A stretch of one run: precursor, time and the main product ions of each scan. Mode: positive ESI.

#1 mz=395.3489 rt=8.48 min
- TALL (above 33% of base peak): 145.099	159.116	133.099	173.131	255.209	147.116	161.130
- MEDIUM (8-33%): 275.270	199.147	131.083	105.068	117.068	241.192	149.129	227.177	287.275	377.322	256.211

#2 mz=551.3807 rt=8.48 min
- TALL (above 33% of base peak): 548.924	542.387	539.910	548.423	173.150	540.412	231.193	549.429	540.913
- MEDIUM (8-33%): 542.891	243.171	214.151	543.394	270.218	115.110	272.197	301.216	269.716

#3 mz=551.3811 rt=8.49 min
- TALL (above 33% of base peak): 548.927	540.414	539.911	548.425	542.389	173.152	549.426	542.892
- MEDIUM (8-33%): 115.110	540.914	231.192	117.089	243.175	541.416	543.394	301.216	233.171	295.225

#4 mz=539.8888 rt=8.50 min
- TALL (above 33% of base peak): 173.152	115.110	231.193
- MEDIUM (8-33%): 298.740	117.089	289.234	291.215	214.150	407.296	116.116	233.171	241.200	356.783	301.215	347.282	327.759	423.342	429.283

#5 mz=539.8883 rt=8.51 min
- TALL (above 33% of base peak): 173.152	115.110	233.173
- MEDIUM (8-33%): 231.194	175.131	299.240	269.716	272.194	291.212	298.740	289.235	405.313	328.260	357.284	214.151	301.215	327.758	347.273

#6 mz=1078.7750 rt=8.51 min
- TALL (above 33% of base peak): 173.150	117.088	347.264	289.235	1062.798	197.130	579.474	111.049	495.201	231.192	408.303	483.384	1061.807	175.136	189.153	465.376	766.147	888.539

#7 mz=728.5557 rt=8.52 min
- TALL (above 33% of base peak): 711.562	233.173	337.098	712.568	133.092	365.129
- MEDIUM (8-33%): 338.108	221.138	459.279	309.182	313.711	280.843	716.627	139.072	188.105	483.360	659.079	124.097

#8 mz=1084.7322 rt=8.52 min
- TALL (above 33% of base peak): 1080.831	1081.828	1079.823
- MEDIUM (8-33%): 1082.664	1082.783	352.275	1063.813	332.964	99.081	253.968	232.886	506.323	290.236	707.465	799.988	221.148	365.129	592.797

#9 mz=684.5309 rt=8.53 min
- TALL (above 33% of base peak): 667.535	366.138	668.540	133.085	337.102
- MEDIUM (8-33%): 415.250	367.138	509.392	221.132	432.279	649.472	365.128	682.555	416.258	338.103	117.085	249.169	141.112

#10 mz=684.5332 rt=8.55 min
- TALL (above 33% of base peak): 366.134	367.137	133.083	667.534	365.133	337.103	339.104
- MEDIUM (8-33%): 157.103	175.130	338.099	681.555	291.205	407.371	177.111	415.250	682.647	295.189	383.125

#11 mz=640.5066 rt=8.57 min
- TALL (above 33% of base peak): 623.507	624.510
- MEDIUM (8-33%): 133.083	638.549	177.111	297.308	115.073	117.090	265.164	623.438	625.503	371.228	637.595	341.336	605.477	227.121	366.142	371.272

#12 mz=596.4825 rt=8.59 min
- TALL (above 33% of base peak): 579.479
- MEDIUM (8-33%): 580.484	327.197	385.366	177.111	581.490
- SHORT (below 8%): 337.098	386.366	593.512	117.090	133.085	309.177	178.117	283.171	276.231	265.159	561.468	221.144

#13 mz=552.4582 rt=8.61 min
- TALL (above 33% of base peak): 535.454	536.455
- MEDIUM (8-33%): 283.173	177.109	133.084	253.288	385.356
- SHORT (below 8%): 284.177	549.479	173.149	537.013	537.464	341.340	169.080	243.127	97.067	175.125	231.182

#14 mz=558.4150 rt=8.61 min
- TALL (above 33% of base peak): 556.462	309.188	155.098	264.266	279.193	242.997	136.997	373.178	430.384	265.269	275.254	540.506	315.174	523.404

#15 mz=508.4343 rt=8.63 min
- TALL (above 33% of base peak): 491.429	492.430
- MEDIUM (8-33%): 239.149	133.084	341.339	297.312	209.119	177.108	365.133	493.444	129.054
- SHORT (below 8%): 378.226	494.452	131.071	195.208	491.353	276.872	337.858

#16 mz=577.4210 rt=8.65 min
- TALL (above 33% of base peak): 568.930	569.432
- MEDIUM (8-33%): 569.932	571.417	115.109	365.130	572.413	337.108	570.436	269.715	233.170	559.392	173.150	575.424	272.190	313.201	174.156	117.089

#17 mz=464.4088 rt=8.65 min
- TALL (above 33% of base peak): 447.402
- MEDIUM (8-33%): 448.404	195.120	177.110
- SHORT (below 8%): 341.341	449.413	196.127	158.016	342.342	297.317	133.082	127.143	156.177	193.119	113.132	134.089	261.112	447.475

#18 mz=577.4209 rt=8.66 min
- TALL (above 33% of base peak): 568.931	569.434	173.151
- MEDIUM (8-33%): 571.407	569.931	571.912	231.194	115.111	243.173	269.716	301.212	298.737	337.101	272.194	575.494	233.173
- SHORT (below 8%): 261.111	572.405

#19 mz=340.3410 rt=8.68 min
- TALL (above 33% of base peak): 163.073	338.106	105.031
- MEDIUM (8-33%): 338.343
- SHORT (below 8%): 283.164	126.906	163.014	305.237	251.137	337.313

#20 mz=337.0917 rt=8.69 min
- TALL (above 33% of base peak): 335.175	319.291	152.068	251.071	109.103	122.915	280.164	301.190	174.939	301.159	321.310	335.211	285.181

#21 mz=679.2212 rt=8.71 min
- TALL (above 33% of base peak): 365.133	337.103
- MEDIUM (8-33%): 366.137	338.107
- SHORT (below 8%): 283.260	367.143	339.323	177.089	676.612

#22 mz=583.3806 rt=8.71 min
- TALL (above 33% of base peak): 580.425	579.924	580.926
- MEDIUM (8-33%): 581.427	571.407	173.151	571.914	115.109	572.414	214.153	243.176
- SHORT (below 8%): 272.195	572.921	301.212	514.358	231.194	117.090	174.156

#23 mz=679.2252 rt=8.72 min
- TALL (above 33% of base peak): 365.133	337.103
- MEDIUM (8-33%): 366.136	338.106
- SHORT (below 8%): 367.138	283.261	339.107	676.611	177.088	284.261

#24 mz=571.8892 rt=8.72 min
- TALL (above 33% of base peak): 173.152	569.935	569.436	568.931	231.192	233.172	269.717	115.110	243.173	272.195
- MEDIUM (8-33%): 214.149	289.233	269.247	405.317	327.759	330.240	365.136	369.255

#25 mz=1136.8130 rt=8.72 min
- TALL (above 33% of base peak): 791.234	358.158	262.134	231.184	1125.447	173.154	289.234	169.098	389.130

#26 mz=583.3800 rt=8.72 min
- TALL (above 33% of base peak): 579.922	580.426	580.926
- MEDIUM (8-33%): 571.909	581.430	571.413	572.409	301.214	243.174	173.151	115.110	272.193	214.151	231.193
- SHORT (below 8%): 572.910	313.195	301.718	272.696

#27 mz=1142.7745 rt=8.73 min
- TALL (above 33% of base peak): 1138.859	1137.858	296.933	386.131	367.191	1139.880	366.141	466.182	677.472	261.189	357.041	692.625	115.113
- MEDIUM (8-33%): 1140.508

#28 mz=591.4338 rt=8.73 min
- TALL (above 33% of base peak): 337.103	589.372	589.448	195.097	335.218	588.412	589.503	275.884	582.954	200.187	326.976	568.945	570.511	171.133	310.283	588.549	241.217	251.150

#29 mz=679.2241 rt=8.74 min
- TALL (above 33% of base peak): 365.134	337.102
- MEDIUM (8-33%): 366.136	338.106
- SHORT (below 8%): 283.260	367.138	339.108	177.087	676.599	284.265

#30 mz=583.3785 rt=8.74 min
- TALL (above 33% of base peak): 580.425	579.923	580.927
- MEDIUM (8-33%): 581.428	571.414	173.149	571.910	572.409	301.215
- SHORT (below 8%): 173.111	214.151	330.239	231.194	293.210	295.227	155.106	572.912	330.736

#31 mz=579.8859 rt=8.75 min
- TALL (above 33% of base peak): 577.445	577.946
- MEDIUM (8-33%): 569.435	568.933	569.937	571.408	173.152	571.908	115.109
- SHORT (below 8%): 117.088	231.192	174.154	233.170	298.739	330.237	301.211	243.172	570.439

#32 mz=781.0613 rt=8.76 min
- TALL (above 33% of base peak): 365.134	117.089	173.153	255.230	283.264	233.170	778.678
- MEDIUM (8-33%): 284.265	231.196	778.533	108.081	487.309	337.101	205.123	366.141	771.538	243.105	638.393

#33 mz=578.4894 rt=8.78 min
- TALL (above 33% of base peak): 173.152	231.193
- MEDIUM (8-33%): 117.088	185.129	175.132	233.171	269.715	115.110	289.235	560.496	575.412	571.400	214.153	243.171	369.261	330.235	247.183	405.325

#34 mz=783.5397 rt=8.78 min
- TALL (above 33% of base peak): 365.134	781.091	781.588	780.593
- MEDIUM (8-33%): 233.172	173.151	366.138	175.131	780.961	781.657	117.090	298.737	231.186	338.117	453.402	101.090	441.292	445.822

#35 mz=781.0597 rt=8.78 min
- TALL (above 33% of base peak): 365.135
- MEDIUM (8-33%): 778.673	255.226	366.138	777.559	256.232	173.151	289.228	117.090	283.266	337.101	338.100	754.552	778.562	778.631	297.142	200.133	484.373

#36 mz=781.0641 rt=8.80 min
- TALL (above 33% of base peak): 365.134
- MEDIUM (8-33%): 778.674	173.150	117.089	233.172	337.104	283.256	779.541	366.133	175.135	777.520
- SHORT (below 8%): 779.034	133.086	146.092	108.081	350.263	103.077	115.109

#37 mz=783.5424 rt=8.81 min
- TALL (above 33% of base peak): 365.133	781.092	781.591	780.595
- MEDIUM (8-33%): 366.138	337.102	133.083	173.151	117.088	175.134	233.172	505.346	371.248
- SHORT (below 8%): 735.593	115.076	277.147	299.725	781.458

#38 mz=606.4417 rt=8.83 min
- TALL (above 33% of base peak): 597.950	365.132	600.431	598.450
- MEDIUM (8-33%): 173.150	269.719	117.088	604.483	604.400	325.310	133.077	270.214	455.801	540.829	328.260	599.953	137.093	217.080

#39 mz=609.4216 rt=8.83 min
- TALL (above 33% of base peak): 606.964	606.472	607.470	597.961	173.157	267.153	117.089
- MEDIUM (8-33%): 173.115	233.174	598.953	598.451	155.105	600.419	231.188	600.938	175.134	201.161	365.145

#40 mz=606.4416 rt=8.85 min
- TALL (above 33% of base peak): 597.953	598.456	365.134	173.152	600.931
- MEDIUM (8-33%): 600.428	117.090	356.782	298.735	231.194	115.109	269.716	241.202	604.453	598.955	599.457	601.434	291.217

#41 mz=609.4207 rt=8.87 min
- TALL (above 33% of base peak): 606.466	606.967	607.469	423.360
- MEDIUM (8-33%): 598.453	173.151	597.953	598.954	115.111	424.363	231.193	600.436	233.171	117.088
- SHORT (below 8%): 600.932	601.432	243.171	269.716

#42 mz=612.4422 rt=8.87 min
- TALL (above 33% of base peak): 423.360	214.153	609.446
- MEDIUM (8-33%): 173.152	608.944	243.172	115.109	424.364	231.193	185.134	301.225	272.196	272.696	425.366	244.176	487.322	601.436	609.953

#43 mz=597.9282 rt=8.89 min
- TALL (above 33% of base peak): 173.151	115.110	269.715	298.738	231.194	327.756
- MEDIUM (8-33%): 289.233	233.172	272.192	241.195	270.715	117.090	301.216	299.238	317.170	174.154	243.173	175.127

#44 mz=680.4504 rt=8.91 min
- TALL (above 33% of base peak): 365.134	337.102
- MEDIUM (8-33%): 366.135	663.451	439.200	338.104	383.137	664.457
- SHORT (below 8%): 495.261	327.076	384.140	367.137	440.202	665.459	607.383	251.048

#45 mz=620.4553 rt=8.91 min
- TALL (above 33% of base peak): 617.465	617.792	618.434	618.292	616.928	338.108	617.294	617.929	303.201	341.272	444.358	138.997	169.087	277.177	309.197	579.416
- MEDIUM (8-33%): 173.139	255.167

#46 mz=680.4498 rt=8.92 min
- TALL (above 33% of base peak): 365.134	337.103
- MEDIUM (8-33%): 663.451	366.136	664.455	439.201	383.136
- SHORT (below 8%): 327.076	338.107	495.263	440.204	367.136	665.458	384.140	496.269

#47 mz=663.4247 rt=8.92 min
- TALL (above 33% of base peak): 327.074	607.383	383.137	439.200	328.082
- MEDIUM (8-33%): 233.176	495.263	661.475	366.138	242.188	384.142	608.393	195.141	241.178	244.166	141.091	161.153	369.259

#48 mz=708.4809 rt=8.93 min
- TALL (above 33% of base peak): 365.134
- MEDIUM (8-33%): 366.138
- SHORT (below 8%): 383.138	663.450	439.200	664.448	495.265	440.201	327.074	384.139

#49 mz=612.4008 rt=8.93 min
- TALL (above 33% of base peak): 609.447	608.945	609.946
- MEDIUM (8-33%): 610.446	173.150	600.428	214.153
- SHORT (below 8%): 115.111	600.929	231.194	243.175	601.434	330.237	185.132	272.195	487.327	117.088	301.213

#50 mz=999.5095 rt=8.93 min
- TALL (above 33% of base peak): 337.102
- MEDIUM (8-33%): 338.105	686.430	685.440
- SHORT (below 8%): 233.171	371.225	439.226	440.081	231.202	419.153	612.426	997.714	257.035	339.111	678.513	685.949	733.481	995.841

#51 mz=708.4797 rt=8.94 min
- TALL (above 33% of base peak): 365.134
- MEDIUM (8-33%): 366.136	663.452
- SHORT (below 8%): 439.200	383.140	664.458	440.206	495.264	367.141	327.077

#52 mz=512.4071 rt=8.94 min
- TALL (above 33% of base peak): 211.131	193.121
- MEDIUM (8-33%): 177.087	175.110	212.136	510.395	213.134	147.113	99.042	133.096	142.073	344.224	451.351	95.087	128.145	196.137	101.060	151.069

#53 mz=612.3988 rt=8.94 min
- TALL (above 33% of base peak): 608.945	609.445	609.947
- MEDIUM (8-33%): 610.450	173.151	600.430
- SHORT (below 8%): 600.929	272.197	214.153	243.174	371.241	608.438	602.431	115.109	231.195	311.218	330.235	301.217

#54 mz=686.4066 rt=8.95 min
- TALL (above 33% of base peak): 385.144	666.472	255.154	440.210	175.131	458.922	339.987	615.534	157.117	166.130	477.992	215.166	281.190	293.173	133.096	238.861	295.183	105.032

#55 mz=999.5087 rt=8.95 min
- TALL (above 33% of base peak): 337.102
- MEDIUM (8-33%): 338.104	685.432	686.439
- SHORT (below 8%): 339.109	161.120	438.015	686.538	687.421	171.136	340.112	741.394	461.263	646.531	680.353	337.211	631.485	780.544

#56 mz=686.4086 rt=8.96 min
- TALL (above 33% of base peak): 157.122	175.133	665.451	215.162	365.129	683.471	684.447	339.101	409.380	384.138	337.103	413.372	458.994	468.387	500.288	299.209	206.146	269.253

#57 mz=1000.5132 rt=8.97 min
- TALL (above 33% of base peak): 337.102	685.432
- MEDIUM (8-33%): 338.105	686.428	339.107
- SHORT (below 8%): 687.440	115.114	320.081	350.203	177.125	205.123	616.901	664.443	365.095	996.098	391.306	267.111	269.724

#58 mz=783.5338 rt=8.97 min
- TALL (above 33% of base peak): 781.094	780.593	781.596	365.132
- MEDIUM (8-33%): 115.110	173.150	366.139	781.911	255.231	325.267	307.257	772.077
- SHORT (below 8%): 774.576	453.791	781.783	772.809	336.766	116.083

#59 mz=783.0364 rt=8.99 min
- TALL (above 33% of base peak): 780.596	781.094	365.130
- MEDIUM (8-33%): 231.197	115.110	117.090	781.514	349.252	469.330	347.278	298.731	302.174	553.445	714.680	776.315	781.468	116.091	565.886

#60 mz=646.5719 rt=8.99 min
- TALL (above 33% of base peak): 255.230	337.103
- MEDIUM (8-33%): 283.264	284.270	644.540	365.133	233.175	256.226	629.562	297.273	292.238	161.128	194.853	452.856	347.274	504.357	107.069	376.183

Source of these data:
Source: Homo sapiens
Acquired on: maXis
Material: skin swab
Data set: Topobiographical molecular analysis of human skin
